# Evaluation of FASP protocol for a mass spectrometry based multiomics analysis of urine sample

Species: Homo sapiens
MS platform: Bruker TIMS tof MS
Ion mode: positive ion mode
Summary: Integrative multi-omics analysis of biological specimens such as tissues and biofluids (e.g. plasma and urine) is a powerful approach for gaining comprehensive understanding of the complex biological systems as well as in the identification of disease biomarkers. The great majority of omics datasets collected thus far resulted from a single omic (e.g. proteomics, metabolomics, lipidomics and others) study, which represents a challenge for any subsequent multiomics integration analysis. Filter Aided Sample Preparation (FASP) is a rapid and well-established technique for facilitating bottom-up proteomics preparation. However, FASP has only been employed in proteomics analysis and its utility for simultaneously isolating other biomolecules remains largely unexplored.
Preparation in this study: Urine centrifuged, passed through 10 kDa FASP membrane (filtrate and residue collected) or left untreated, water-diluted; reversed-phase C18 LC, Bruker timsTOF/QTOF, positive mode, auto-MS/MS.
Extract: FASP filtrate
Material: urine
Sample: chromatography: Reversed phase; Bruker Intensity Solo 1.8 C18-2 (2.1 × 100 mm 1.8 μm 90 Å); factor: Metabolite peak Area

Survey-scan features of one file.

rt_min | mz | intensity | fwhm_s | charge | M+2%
21.07 | 781.177 | 9.2e3 | 10 | 1 | 62
21.09 | 294.935 | 9.8e3 | 2 | - | -
21.09 | 38.963 | 3.3e3 | 4 | - | -
21.10 | 848.528 | 6.6e3 | 2 | 1 | -
21.10 | 835.654 | 4.9e3 | 3 | 1 | 22
21.10 | 306.891 | 3.9e3 | 2 | - | -
21.10 | 874.542 | 3.9e3 | 2 | 1 | -
21.10 | 304.891 | 3.4e3 | 2 | - | -
21.10 | 832.572 | 2.9e3 | 3 | 1 | -
21.10 | 876.557 | 2.2e3 | 2 | 1 | -
21.10 | 794.555 | 1.8e3 | 5 | 2 | -
21.11 | 415.147 | 2.9e3 | 8 | 1 | -
21.11 | 413.131 | 2.6e3 | 3 | - | -
21.11 | 809.639 | 2.2e3 | 3 | 1 | -
21.11 | 824.566 | 1.8e3 | 2 | 1 | -
21.12 | 813.673 | 7.1e3 | 5 | 1 | 20
21.12 | 787.658 | 4.3e3 | 5 | 1 | 13
21.12 | 398.756 | 4.2e3 | 3 | 2 | -
21.12 | 337.163 | 3.0e3 | 3 | - | -
21.12 | 411.764 | 2.5e3 | 4 | 2 | -
21.12 | 426.314 | 2.1e3 | 2 | 2 | -
21.12 | 412.771 | 2.1e3 | 3 | - | -
21.13 | 478.323 | 8.7e3 | 3 | 1 | -
21.13 | 506.353 | 2.9e3 | 3 | 1 | -
21.13 | 703.564 | 2.1e3 | 4 | - | -
21.13 | 802.585 | 2.0e3 | 5 | 1 | -
21.13 | 57.934 | 1.8e3 | 5 | - | -
21.13 | 435.300 | 1.8e3 | 2 | 2 | -
21.13 | 335.162 | 1.8e3 | 3 | - | -
21.19 | 406.743 | 1.9e3 | 9 | 2 | -
21.24 | 55.934 | 3.6e3 | 46 | - | -
21.32 | 359.214 | 1.7e3 | 22 | - | -
21.38 | 210.965 | 2.0e3 | 11 | - | -
21.40 | 217.102 | 2.0e3 | 41 | - | -
21.42 | 397.290 | 2.6e3 | 82 | - | -
21.43 | 282.275 | 1.9e3 | 11 | - | -
21.48 | 274.270 | 1.8e3 | 21 | - | -
21.55 | 72.936 | 3.4e3 | 40 | - | -
21.59 | 239.146 | 2.2e3 | 50 | - | -
21.61 | 61.039 | 3.3e3 | 46 | - | -
21.69 | 158.972 | 2.5e3 | 48 | - | -
21.72 | 238.010 | 2.2e3 | 35 | - | -
21.78 | 220.036 | 2.8e3 | 29 | - | -
21.87 | 56.941 | 1.7e3 | 15 | - | -
21.90 | 283.171 | 1.9e3 | 48 | - | -
21.98 | 218.020 | 2.8e3 | 44 | - | -
22.04 | 174.031 | 1.7e3 | 52 | - | -
23.08 | 217.102 | 1.9e3 | 5 | - | -
